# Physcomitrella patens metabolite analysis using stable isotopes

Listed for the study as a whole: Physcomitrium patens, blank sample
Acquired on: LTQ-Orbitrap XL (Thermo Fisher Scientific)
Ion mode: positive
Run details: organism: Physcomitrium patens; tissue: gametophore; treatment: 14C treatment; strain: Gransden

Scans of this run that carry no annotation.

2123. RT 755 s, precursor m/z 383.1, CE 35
<x>203.1 221.1 365.1</x>
<intensity>100 12 6</intensity>

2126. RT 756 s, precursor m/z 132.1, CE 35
<x>86.0 87.1</x>
<intensity>100 28</intensity>

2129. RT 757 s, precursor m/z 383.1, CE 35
<x>203.1 221.1 365.2</x>
<intensity>100 9 4</intensity>

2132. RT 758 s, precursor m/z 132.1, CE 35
<x>86.1 87.1</x>
<intensity>100 13</intensity>

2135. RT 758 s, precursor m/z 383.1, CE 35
<x>203.1 221.0 365.1</x>
<intensity>100 11 5</intensity>

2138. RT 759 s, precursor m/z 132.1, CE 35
<x>86.1 87.1</x>
<intensity>100 24</intensity>

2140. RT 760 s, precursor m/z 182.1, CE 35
<x>165.0 136.1</x>
<intensity>100 26</intensity>

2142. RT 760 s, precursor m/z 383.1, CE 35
<x>203.1 221.0 365.2</x>
<intensity>100 10 5</intensity>

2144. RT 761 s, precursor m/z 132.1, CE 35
<x>86.1 87.1</x>
<intensity>100 22</intensity>

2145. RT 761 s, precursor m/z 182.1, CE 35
<x>165.0 136.0</x>
<intensity>100 22</intensity>

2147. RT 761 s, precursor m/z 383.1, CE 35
<x>203.1 221.1 365.1</x>
<intensity>100 12 6</intensity>

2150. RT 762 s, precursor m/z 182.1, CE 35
<x>165.0 166.0 136.1 137.2</x>
<intensity>100 50 29 12</intensity>

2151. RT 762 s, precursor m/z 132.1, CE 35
<x>86.1</x>
<intensity>100</intensity>

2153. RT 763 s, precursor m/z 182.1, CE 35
<x>167.1 138.2 137.1</x>
<intensity>100 15 4</intensity>

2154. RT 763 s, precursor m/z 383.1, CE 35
<x>203.1 221.0 365.1</x>
<intensity>100 11 6</intensity>

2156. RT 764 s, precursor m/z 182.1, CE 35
<x>165.0 166.1 136.1 137.2</x>
<intensity>100 45 27 11</intensity>

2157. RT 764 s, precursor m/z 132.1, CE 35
<x>86.2</x>
<intensity>100</intensity>

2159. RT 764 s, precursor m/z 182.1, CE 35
<x>167.1 138.1 137.0</x>
<intensity>100 20 6</intensity>

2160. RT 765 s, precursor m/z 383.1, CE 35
<x>203.1 221.1 365.2</x>
<intensity>100 12 6</intensity>

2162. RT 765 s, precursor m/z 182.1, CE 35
<x>165.0 166.1 136.1 137.1</x>
<intensity>100 48 30 11</intensity>

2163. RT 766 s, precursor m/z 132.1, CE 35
<x>86.1</x>
<intensity>100</intensity>

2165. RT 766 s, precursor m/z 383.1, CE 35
<x>203.1 221.0 365.1</x>
<intensity>100 13 7</intensity>

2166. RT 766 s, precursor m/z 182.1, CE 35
<x>167.0 138.1 137.1</x>
<intensity>100 21 6</intensity>

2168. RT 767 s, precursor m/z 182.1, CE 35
<x>165.0 166.1 136.1 137.1 142.0</x>
<intensity>100 46 28 12 5</intensity>

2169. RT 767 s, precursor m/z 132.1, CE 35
<x>86.1</x>
<intensity>100</intensity>

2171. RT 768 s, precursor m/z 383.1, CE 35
<x>203.1 365.1 221.2 134.1 347.0</x>
<intensity>100 12 9 9 5</intensity>

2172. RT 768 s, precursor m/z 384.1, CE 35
<x>203.1 204.1 366.1 221.0 134.1 365.1 222.2 348.3 347.1</x>
<intensity>100 50 16 13 11 9 6 6 4</intensity>

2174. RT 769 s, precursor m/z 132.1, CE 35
<x>86.1 87.1</x>
<intensity>100 22</intensity>

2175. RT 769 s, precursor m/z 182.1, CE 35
<x>165.0 136.1</x>
<intensity>100 26</intensity>

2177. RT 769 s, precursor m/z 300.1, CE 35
<x>122.0 181.0 284.2</x>
<intensity>100 18 5</intensity>

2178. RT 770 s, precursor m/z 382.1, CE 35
<x>203.1 134.1 365.2 347.2 221.1 364.1 176.1</x>
<intensity>100 27 25 14 12 7 5</intensity>

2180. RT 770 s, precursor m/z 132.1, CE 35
<x>86.1 87.1</x>
<intensity>100 24</intensity>

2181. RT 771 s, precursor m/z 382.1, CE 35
<x>134.1 364.1 346.1 176.1 296.1 328.2 306.1 324.2 320.1 336.1 116.1</x>
<intensity>100 99 59 24 15 10 10 9 5 5 5</intensity>

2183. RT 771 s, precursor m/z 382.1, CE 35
<x>203.1 134.1 365.1 347.1 221.0 364.2 176.1 346.2</x>
<intensity>100 32 27 13 11 9 5 4</intensity>

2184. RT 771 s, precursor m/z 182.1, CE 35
<x>165.0 136.1</x>
<intensity>100 26</intensity>

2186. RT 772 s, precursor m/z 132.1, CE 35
<x>86.1 87.1</x>
<intensity>100 23</intensity>

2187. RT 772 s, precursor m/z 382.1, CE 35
<x>134.1 364.1 346.2 176.1 296.1 324.2 306.1 328.1 320.2 116.1 235.1 336.1</x>
<intensity>100 94 54 24 17 10 9 9 7 5 5 4</intensity>

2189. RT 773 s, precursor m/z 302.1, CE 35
<x>122.0 181.1 284.1</x>
<intensity>100 20 6</intensity>

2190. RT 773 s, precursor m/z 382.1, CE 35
<x>203.1 365.2 134.1 221.2 347.1 364.4</x>
<intensity>100 13 13 11 7 6</intensity>

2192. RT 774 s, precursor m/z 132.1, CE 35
<x>86.1 87.1</x>
<intensity>100 23</intensity>

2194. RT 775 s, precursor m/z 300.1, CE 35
<x>122.0 181.0 284.2</x>
<intensity>100 22 6</intensity>

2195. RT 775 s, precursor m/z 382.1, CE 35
<x>203.1 221.1 365.2 134.1 347.2</x>
<intensity>100 12 9 6 4</intensity>

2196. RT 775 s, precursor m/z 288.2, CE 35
<x>114.1 270.0 226.1</x>
<intensity>100 7 5</intensity>

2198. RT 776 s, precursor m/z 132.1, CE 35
<x>86.0 87.1</x>
<intensity>100 25</intensity>

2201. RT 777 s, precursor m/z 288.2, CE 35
<x>114.1 270.1</x>
<intensity>100 6</intensity>

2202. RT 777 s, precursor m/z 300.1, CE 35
<x>122.0 181.0 284.1</x>
<intensity>100 22 7</intensity>

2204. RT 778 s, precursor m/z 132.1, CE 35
<x>86.0 87.1</x>
<intensity>100 26</intensity>

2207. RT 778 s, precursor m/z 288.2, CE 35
<x>114.1</x>
<intensity>100</intensity>

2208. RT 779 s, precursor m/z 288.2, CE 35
<x>115.2 114.1 271.0 272.2</x>
<intensity>100 96 6 4</intensity>

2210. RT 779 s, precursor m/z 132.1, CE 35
<x>86.1 87.1</x>
<intensity>100 25</intensity>

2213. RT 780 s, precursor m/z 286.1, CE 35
<x>114.1</x>
<intensity>100</intensity>

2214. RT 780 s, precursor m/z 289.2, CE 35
<x>114.1 115.1 271.0</x>
<intensity>100 93 5</intensity>

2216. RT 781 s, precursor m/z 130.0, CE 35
<x>86.1 87.1</x>
<intensity>100 23</intensity>

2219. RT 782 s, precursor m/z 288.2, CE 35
<x>114.0</x>
<intensity>100</intensity>

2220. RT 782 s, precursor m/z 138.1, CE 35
<x>121.1</x>
<intensity>100</intensity>

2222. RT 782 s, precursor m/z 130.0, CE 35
<x>86.1 87.0</x>
<intensity>100 24</intensity>

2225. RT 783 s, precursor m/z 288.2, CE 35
<x>114.1</x>
<intensity>100</intensity>

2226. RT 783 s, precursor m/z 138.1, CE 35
<x>121.1</x>
<intensity>100</intensity>

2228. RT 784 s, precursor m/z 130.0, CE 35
<x>86.1 87.0</x>
<intensity>100 22</intensity>

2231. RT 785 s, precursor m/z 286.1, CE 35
<x>114.1</x>
<intensity>100</intensity>

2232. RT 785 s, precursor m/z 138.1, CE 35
<x>121.0</x>
<intensity>100</intensity>

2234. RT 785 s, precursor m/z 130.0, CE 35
<x>86.0 87.1</x>
<intensity>100 25</intensity>

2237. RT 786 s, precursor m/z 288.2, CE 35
<x>114.1</x>
<intensity>100</intensity>

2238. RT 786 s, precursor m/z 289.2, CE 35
<x>115.1 114.1</x>
<intensity>100 99</intensity>

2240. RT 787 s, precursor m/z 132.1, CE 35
<x>86.1 87.2</x>
<intensity>100 23</intensity>

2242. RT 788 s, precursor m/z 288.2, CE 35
<x>114.1</x>
<intensity>100</intensity>

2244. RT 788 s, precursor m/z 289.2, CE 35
<x>115.1 114.1 271.1 272.2</x>
<intensity>100 91 5 4</intensity>

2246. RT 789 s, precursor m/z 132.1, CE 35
<x>86.0 87.1</x>
<intensity>100 23</intensity>

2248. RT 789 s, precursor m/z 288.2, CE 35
<x>114.1</x>
<intensity>100</intensity>

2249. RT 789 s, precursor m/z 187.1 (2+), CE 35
<x>155.4 178.4 141.3</x>
<intensity>100 40 6</intensity>

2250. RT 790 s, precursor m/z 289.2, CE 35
<x>114.1 115.1 271.0</x>
<intensity>100 99 6</intensity>

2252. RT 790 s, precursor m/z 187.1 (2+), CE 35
<x>155.4 156.3 178.4 179.4 141.4</x>
<intensity>100 38 38 20 6</intensity>

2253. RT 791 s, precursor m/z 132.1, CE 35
<x>86.1</x>
<intensity>100</intensity>

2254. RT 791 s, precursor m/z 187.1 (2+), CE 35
<x>155.8 178.9 156.7</x>
<intensity>100 42 5</intensity>
